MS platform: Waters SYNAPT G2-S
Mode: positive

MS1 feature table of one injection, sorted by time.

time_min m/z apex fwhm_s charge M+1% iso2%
11.54 381.289 2.6e2 1 - - -
11.55 257.187 2.5e2 2 - - -
11.56 306.138 2.5e2 1 - - -
11.56 489.276 2.3e2 4 - - -
11.56 449.227 3.4e2 2 - - -
11.57 254.165 4.1e2 2 - - -
11.57 213.160 4.5e2 1 - - -
11.57 231.636 2.3e2 5 2 45 -
11.58 270.218 2.4e2 1 - - -
11.58 355.132 3.5e2 4 1 20 -
11.58 418.236 3.2e2 2 - - -
11.59 349.179 2.5e2 3 - - -
11.59 294.671 2.5e2 1 - - -
11.60 165.022 2.6e2 2 - - -
11.63 423.257 2.9e2 4 - - -
11.63 389.211 2.7e2 1 - - -
11.64 148.012 2.6e2 6 - - -
11.68 302.693 2.4e2 2 - - -
11.70 434.230 2.6e2 1 - - -
11.70 231.636 2.7e2 4 - - -
11.71 489.273 2.7e2 1 - - -
11.71 168.102 2.5e2 1 - - -
11.71 237.635 2.7e2 2 - - -
11.72 478.266 4.1e2 1 - - -
11.72 433.258 3.1e2 2 - - -
11.72 279.094 3.0e2 1 - - -
11.73 464.249 2.6e2 2 - - -
11.74 355.131 2.3e2 3 1 28 -
11.75 230.054 2.6e2 2 - - -
11.75 448.245 3.2e2 1 - - -
11.76 493.254 2.7e2 2 - - -
11.76 397.281 2.9e2 5 - - -
11.77 306.138 2.6e2 2 - - -
11.77 478.269 3.5e2 2 - - -
11.78 423.252 2.5e2 11 - - -
11.78 352.197 4.5e2 4 - - -
11.78 355.132 2.7e2 2 - - -
11.80 230.053 3.3e2 4 - - -
11.80 161.025 2.9e2 2 1 21 -
11.80 493.254 2.7e2 1 - - -
11.80 435.240 2.5e2 1 - - -
11.80 111.092 2.5e2 2 - - -
11.81 237.634 3.7e2 1 - - -
11.81 168.618 2.8e2 3 - - -
11.81 306.136 2.4e2 1 - - -
11.82 325.198 2.4e2 2 - - -
11.83 433.255 4.0e2 5 - - -
11.83 260.167 2.3e2 1 - - -
11.84 489.273 3.4e2 1 - - -
11.84 148.015 2.5e2 2 - - -
11.85 254.164 3.8e2 4 - - -
11.85 449.237 4.1e2 1 - - -
11.85 418.237 2.9e2 3 - - -
11.85 260.168 2.6e2 3 - - -
11.86 493.259 4.6e2 6 - - -
11.86 165.022 2.4e2 3 - - -
11.86 298.109 2.4e2 1 - - -
11.86 433.260 2.3e2 2 - - -
11.90 148.016 2.5e2 2 - - -
11.90 423.253 2.4e2 6 - - -
11.90 279.094 2.5e2 6 - - -
11.91 355.132 2.5e2 1 - - -
11.92 260.164 3.2e2 2 - - -
11.92 237.637 3.1e2 4 - - -
11.92 231.636 2.3e2 4 - - -
11.92 433.255 3.5e2 1 - - -
11.93 478.262 3.3e2 1 - - -
11.93 448.249 4.3e2 1 - - -
11.93 489.270 2.9e2 4 1 51 -
11.94 478.266 4.1e2 2 - - -
11.94 98.976 2.3e2 1 - - -
11.94 397.282 2.3e2 2 - - -
11.96 148.012 4.0e2 1 - - -
11.96 230.052 2.4e2 2 - - -
11.97 304.191 3.0e2 1 - - -
11.97 254.165 3.4e2 2 - - -
11.98 478.273 2.6e2 2 - - -
11.99 189.060 2.8e2 1 - - -
11.99 478.267 3.9e2 1 - - -
11.99 408.226 2.8e2 3 - - -
12.01 291.139 4.2e2 2 1 24 -
12.01 397.284 3.2e2 1 - - -
12.01 260.162 2.5e2 3 - - -
12.02 434.241 3.4e2 3 - - -
12.02 325.197 3.1e2 4 - - -
12.02 418.238 3.6e2 13 - - -
12.02 148.013 3.1e2 1 - - -
12.02 489.279 2.7e2 3 - - -
12.03 397.279 2.9e2 2 - - -
12.03 230.053 2.8e2 2 - - -
12.03 423.254 2.7e2 1 - - -
12.04 434.248 3.2e2 1 - - -
12.04 434.230 2.6e2 1 - - -
12.04 231.636 2.4e2 9 - - -
12.05 165.022 2.4e2 2 - - -
12.05 562.310 2.3e2 2 - - -
12.06 464.252 3.8e2 1 - - -
12.06 450.238 2.6e2 3 - - -
12.08 408.224 3.6e2 7 - - -
12.08 230.053 2.6e2 4 - - -
